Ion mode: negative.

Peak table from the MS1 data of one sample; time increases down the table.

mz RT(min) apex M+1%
118.997 11.77 9.1e0 -
187.982 11.77 7.1e0 -
114.937 11.79 2.3e1 -
103.924 11.79 1.6e1 -
485.291 11.80 2.1e1 -
218.874 11.80 1.0e1 -
270.869 11.80 5.6e0 -
117.929 11.81 4.3e1 -
134.898 11.81 2.9e1 -
405.268 11.81 9.1e0 -
190.927 11.81 6.1e0 -
199.858 11.81 2.6e1 -
183.019 11.81 1.2e1 -
112.991 11.81 1.1e1 -
171.931 11.81 7.1e0 -
206.976 11.82 1.6e1 -
183.015 11.82 1.1e1 -
127.933 11.82 7.8e0 -
200.862 11.83 1.6e1 -
126.934 11.83 1.4e1 -
146.934 11.84 1.4e1 -
272.790 11.85 1.3e1 -
685.474 11.85 6.1e0 -
200.858 11.86 1.6e1 -
118.932 11.86 1.5e1 -
125.874 11.86 5.1e0 -
835.562 11.86 5.1e0 -
117.931 11.87 4.0e1 -
113.933 11.87 1.1e1 -
127.873 11.87 8.5e0 -
102.952 11.89 3.9e1 -
144.924 11.89 3.3e1 -
272.796 11.89 1.9e1 -
173.874 11.89 1.6e1 -
112.989 11.89 1.2e1 -
273.797 11.89 8.1e0 -
485.281 11.91 2.2e1 -
135.900 11.91 6.9e0 -
125.932 11.91 3.8e1 -
172.864 11.91 1.6e1 -
101.940 11.94 1.5e1 -
418.980 11.94 8.1e0 -
845.469 11.94 5.1e0 -
114.940 11.95 2.4e1 -
143.991 11.95 9.0e0 -
311.173 11.97 1.8e1 -
274.794 11.97 5.1e0 -
137.012 11.97 3.4e1 -
199.858 11.97 2.1e1 -
112.986 11.97 1.0e1 -
217.868 11.99 1.3e1 -
188.863 12.00 8.1e0 -
168.991 12.00 7.1e0 -
134.896 12.01 2.5e1 -
162.985 12.01 1.0e1 -
125.881 12.02 8.1e0 -
197.865 12.02 8.1e0 -
174.872 12.02 2.1e1 -
187.981 12.02 7.1e0 -
171.936 12.02 7.1e0 -
486.311 12.02 5.5e0 -
297.155 12.05 1.0e1 -
200.854 12.06 1.5e1 -
290.787 12.06 4.1e0 -
272.793 12.07 1.9e1 -
101.936 12.08 1.5e1 -
206.976 12.08 2.2e1 -
187.853 12.08 1.4e1 -
199.855 12.10 2.4e1 -
103.924 12.10 1.1e1 -
145.928 12.11 1.5e1 -
311.171 12.12 2.2e1 -
113.931 12.12 9.1e0 -
113.928 12.13 6.4e0 -
476.215 12.14 5.1e0 -
118.993 12.15 1.1e1 -
162.988 12.16 1.3e1 -
144.928 12.17 3.7e1 -
114.937 12.17 2.3e1 -
198.872 12.18 7.9e0 -
171.935 12.18 6.1e0 -
125.867 12.18 5.1e0 -
123.901 12.19 5.1e0 -
218.867 12.19 6.1e0 -
485.292 12.21 2.5e1 -
197.861 12.21 7.7e0 -
1083.408 12.21 6.1e0 -
262.863 12.21 5.1e0 -
117.931 12.23 4.5e1 -
134.988 12.23 8.7e0 -
201.859 12.23 6.1e0 -
117.928 12.24 3.5e1 -
162.984 12.24 1.3e1 -
187.850 12.24 1.0e1 -
485.285 12.24 2.1e1 -
176.865 12.24 1.2e1 -
134.898 12.25 2.7e1 -
118.932 12.25 1.9e1 -
174.870 12.25 1.7e1 -
445.242 12.26 1.2e1 -
101.943 12.26 1.2e1 -
136.901 12.26 9.0e0 -
110.950 12.26 5.3e0 -
127.939 12.27 6.2e0 -
171.876 12.27 6.1e0 -
297.247 12.27 5.1e0 -
125.877 12.27 4.5e0 -
200.862 12.28 1.5e1 -
113.933 12.28 9.1e0 -
262.874 12.28 5.1e0 -
173.874 12.29 1.5e1 -
145.931 12.29 1.3e1 -
112.988 12.30 1.3e1 -
128.934 12.30 5.7e0 -
144.928 12.30 4.1e1 -
206.972 12.31 2.1e1 -
198.864 12.31 1.2e1 -
429.795 12.31 6.1e0 -
102.950 12.32 3.0e1 -
127.934 12.32 5.0e0 -
146.943 12.33 1.6e1 -
187.858 12.33 1.0e1 -
187.986 12.33 9.1e0 -
486.287 12.34 9.1e0 -
199.858 12.35 2.3e1 -
445.253 12.35 1.3e1 -
145.932 12.35 1.3e1 -
311.170 12.36 2.8e1 -
162.988 12.36 1.5e1 -
129.939 12.36 7.1e0 -
103.922 12.37 9.1e0 -
123.905 12.37 6.1e0 -
713.232 12.37 5.1e0 -
118.934 12.38 1.4e1 -
118.997 12.38 1.1e1 -
144.926 12.39 3.4e1 -
136.892 12.39 1.0e1 -
113.930 12.39 7.2e0 -
313.106 12.40 2.1e1 -
171.932 12.42 7.5e0 -
104.933 12.42 5.1e0 -
485.294 12.43 2.5e1 -
101.925 12.43 1.0e1 -
429.807 12.43 8.1e0 -
311.173 12.44 4.2e1 -
118.930 12.44 1.7e1 -
174.872 12.46 2.0e1 -
485.285 12.46 3.0e1 -
172.868 12.46 1.6e1 -
199.859 12.47 2.5e1 -
146.938 12.47 1.7e1 -
187.857 12.47 1.1e1 -
128.931 12.47 6.1e0 -
162.987 12.49 1.5e1 -
582.677 12.49 5.1e0 -
171.884 12.50 6.1e0 -
736.547 12.50 6.1e0 -
206.981 12.51 1.9e1 -
134.989 12.52 1.3e1 -
118.993 12.52 8.1e0 -
103.927 12.52 7.3e0 -
118.997 12.53 9.9e0 -
405.264 12.54 5.1e0 -
274.791 12.54 5.1e0 -
713.174 12.55 7.1e0 -
684.521 12.55 6.1e0 -
197.865 12.56 9.1e0 -
313.105 12.57 1.7e1 -
146.937 12.57 1.7e1 -
202.925 12.57 5.1e0 -
199.856 12.57 2.9e1 -
217.856 12.57 1.2e1 -
127.935 12.57 7.1e0 -
446.246 12.57 4.1e0 -
265.154 12.58 5.1e0 -
486.291 12.59 1.0e1 -
183.023 12.60 1.0e1 -
542.749 12.60 4.1e0 -
134.898 12.61 1.9e1 -
162.983 12.62 1.5e1 -
101.932 12.62 1.4e1 -
145.934 12.62 1.4e1 -
126.931 12.62 8.8e0 -
216.861 12.63 1.4e1 -
135.903 12.63 1.0e1 -
311.173 12.64 5.0e1 -
117.932 12.64 4.3e1 -
114.937 12.64 2.9e1 -
173.874 12.64 1.4e1 -
125.878 12.64 6.1e0 -
183.019 12.65 1.0e1 -
103.920 12.65 8.7e0 -
736.534 12.66 4.1e0 -
134.896 12.68 2.2e1 -
313.100 12.68 1.6e1 -
157.936 12.68 5.1e0 -
125.931 12.68 4.0e1 -
272.800 12.69 1.8e1 -
171.932 12.69 8.1e0 -
457.801 12.69 4.1e0 -
685.469 12.70 9.1e0 -
206.975 12.71 1.8e1 -
162.984 12.71 1.7e1 -
172.865 12.71 1.6e1 -
134.987 12.72 1.3e1 -
171.932 12.73 8.1e0 -
136.895 12.74 1.2e1 -
270.874 12.74 1.0e1 -
683.467 12.74 5.1e0 -
183.015 12.74 1.1e1 -
123.908 12.74 6.1e0 -
102.949 12.75 3.1e1 -
430.811 12.75 6.1e0 -
146.939 12.78 1.3e1 -
216.858 12.78 1.2e1 -
134.899 12.79 2.3e1 -
173.877 12.79 1.4e1 -
136.892 12.79 1.2e1 -
300.884 12.79 7.1e0 -
144.928 12.80 3.4e1 -
199.856 12.80 3.1e1 -
102.953 12.80 2.7e1 -
112.987 12.80 1.1e1 -
633.663 12.80 4.1e0 -
429.804 12.81 6.1e0 -
114.941 12.82 2.0e1 -
129.933 12.82 6.1e0 -
311.175 12.83 5.3e1 -
113.929 12.83 1.1e1 -
144.925 12.84 4.5e1 -
117.931 12.84 4.3e1 -
713.194 12.85 1.4e1 -
709.473 12.86 1.3e1 -
270.873 12.86 7.7e0 -
103.924 12.89 1.1e1 -
162.983 12.89 1.0e1 -
299.272 12.90 1.8e1 -
112.986 12.90 1.2e1 -
145.934 12.90 1.1e1 -
102.949 12.91 2.4e1 -
114.937 12.91 2.2e1 -
486.294 12.91 2.0e1 -
451.325 12.91 1.2e1 -
134.990 12.91 1.2e1 -
279.164 12.91 9.1e0 -
311.172 12.92 4.2e1 -
309.180 12.92 1.2e1 -
118.931 12.93 2.2e1 -
172.867 12.93 1.6e1 -
518.962 12.93 9.1e0 -
135.903 12.94 5.5e0 -
529.733 12.95 4.1e0 -
103.921 12.96 8.1e0 -
401.804 12.96 4.1e0 -
187.860 13.00 9.8e0 -
309.184 13.01 1.8e1 -
311.170 13.03 3.5e1 -
136.894 13.03 1.3e1 -
118.936 13.03 9.1e0 -
126.939 13.04 8.1e0 -
146.942 13.05 1.3e1 -
184.864 13.06 8.3e0 -
144.923 13.06 4.4e1 -
101.934 13.06 1.7e1 -
200.863 13.06 1.6e1 -
176.868 13.06 1.4e1 -
103.927 13.06 8.3e0 -
313.098 13.06 8.1e0 -
202.933 13.07 5.1e0 -
137.009 13.08 2.6e1 -
102.950 13.08 2.6e1 -
125.932 13.09 3.8e1 -
134.897 13.09 2.3e1 -
299.265 13.10 3.6e1 -
169.890 13.12 1.0e1 -
263.170 13.12 1.8e1 -
206.975 13.12 1.3e1 -
481.275 13.12 9.1e0 -
118.927 13.13 1.4e1 -
162.990 13.13 8.1e0 -
311.176 13.14 3.5e1 -
309.177 13.14 9.9e0 -
113.927 13.14 8.1e0 -
168.991 13.14 6.1e0 -
543.733 13.14 5.1e0 -
136.898 13.17 1.2e1 -
137.013 13.19 2.7e1 -
263.171 13.20 2.3e1 -
118.932 13.20 1.6e1 -
128.934 13.20 1.2e1 -
104.933 13.21 7.1e0 -
263.176 13.22 1.5e1 -
129.933 13.22 6.1e0 -
145.936 13.23 1.1e1 -
176.868 13.23 1.1e1 -
686.490 13.24 9.0e0 -
137.009 13.25 1.9e1 -
112.989 13.25 1.4e1 -
199.859 13.26 3.3e1 -
174.865 13.26 2.6e1 -
114.941 13.26 1.8e1 -
162.984 13.26 1.1e1 -
183.017 13.26 8.1e0 -
101.931 13.27 1.8e1 -
299.280 13.27 1.1e1 -
102.949 13.28 2.5e1 -
216.861 13.28 1.3e1 -
596.659 13.28 6.1e0 -
114.938 13.29 2.3e1 -
128.931 13.29 9.6e0 -
137.011 13.30 3.3e1 -
325.184 13.30 1.2e1 -
199.854 13.33 2.9e1 -
311.175 13.33 2.7e1 -
172.869 13.34 1.9e1 -
174.872 13.35 1.8e1 -
176.867 13.35 1.6e1 -
174.866 13.36 1.8e1 -
184.868 13.36 8.1e0 -
103.923 13.37 5.1e0 -
206.980 13.39 1.3e1 -
198.870 13.39 5.1e0 -
201.864 13.39 8.0e0 -
118.930 13.40 1.8e1 -
183.014 13.40 7.1e0 -
697.486 13.41 1.0e1 -
144.926 13.43 3.8e1 -
174.871 13.43 2.0e1 -
102.950 13.43 1.8e1 -
837.494 13.44 1.2e1 -
175.879 13.44 7.1e0 -
112.989 13.45 1.6e1 -
200.862 13.45 2.7e1 -
114.937 13.46 2.1e1 -
183.019 13.46 1.2e1 -
172.870 13.46 1.1e1 -
199.857 13.48 3.7e1 -
118.015 13.49 6.1e0 -
145.934 13.50 9.1e0 -
137.014 13.50 2.4e1 -
465.343 13.51 1.1e1 -
685.489 13.52 2.3e1 -
128.933 13.52 1.2e1 -
451.339 13.52 1.2e1 -
925.208 13.52 7.0e0 -
486.294 13.53 3.9e1 -
112.987 13.54 1.4e1 -
136.898 13.56 1.2e1 -
714.186 13.56 6.9e0 -
187.860 13.56 6.1e0 -
102.948 13.56 1.7e1 -
162.990 13.56 1.2e1 -
178.984 13.56 7.1e0 -
697.525 13.57 1.1e1 -
299.261 13.58 5.1e0 -
197.860 13.59 1.1e1 -
176.860 13.60 9.1e0 -
102.937 13.61 1.9e1 -
118.930 13.61 1.9e1 -
325.190 13.61 1.6e1 -
125.931 13.62 3.3e1 -
200.861 13.62 2.0e1 -
401.810 13.63 5.1e0 -
114.937 13.64 3.1e1 -
174.867 13.64 2.4e1 -
128.934 13.65 9.1e0 -
129.935 13.65 6.1e0 -
176.868 13.66 9.2e0 -
187.859 13.66 8.1e0 -
197.866 13.66 8.1e0 -
169.878 13.66 6.1e0 -
200.864 13.67 2.1e1 -
172.871 13.67 1.9e1 -
709.465 13.67 1.7e1 -
838.496 13.67 1.5e1 -
103.923 13.67 7.1e0 -
144.925 13.68 4.1e1 -
112.985 13.68 1.4e1 -
137.013 13.69 2.4e1 -
102.947 13.70 1.7e1 -
127.936 13.72 1.1e1 -
837.481 13.74 2.1e1 -
142.942 13.74 1.1e1 -
290.786 13.74 7.1e0 -
169.874 13.75 9.3e0 -
137.012 13.76 2.8e1 -
174.865 13.76 2.8e1 -
168.994 13.76 5.1e0 -
216.858 13.77 2.0e1 -
137.009 13.77 1.8e1 -
755.472 13.78 1.1e1 -
125.929 13.79 3.2e1 -
321.231 13.79 1.0e1 -
465.350 13.81 1.5e1 -
112.990 13.81 1.4e1 -
145.924 13.81 7.6e0 -
127.933 13.82 8.9e0 -
104.934 13.82 5.7e0 -
101.930 13.83 1.8e1 -
183.861 13.83 1.0e1 -
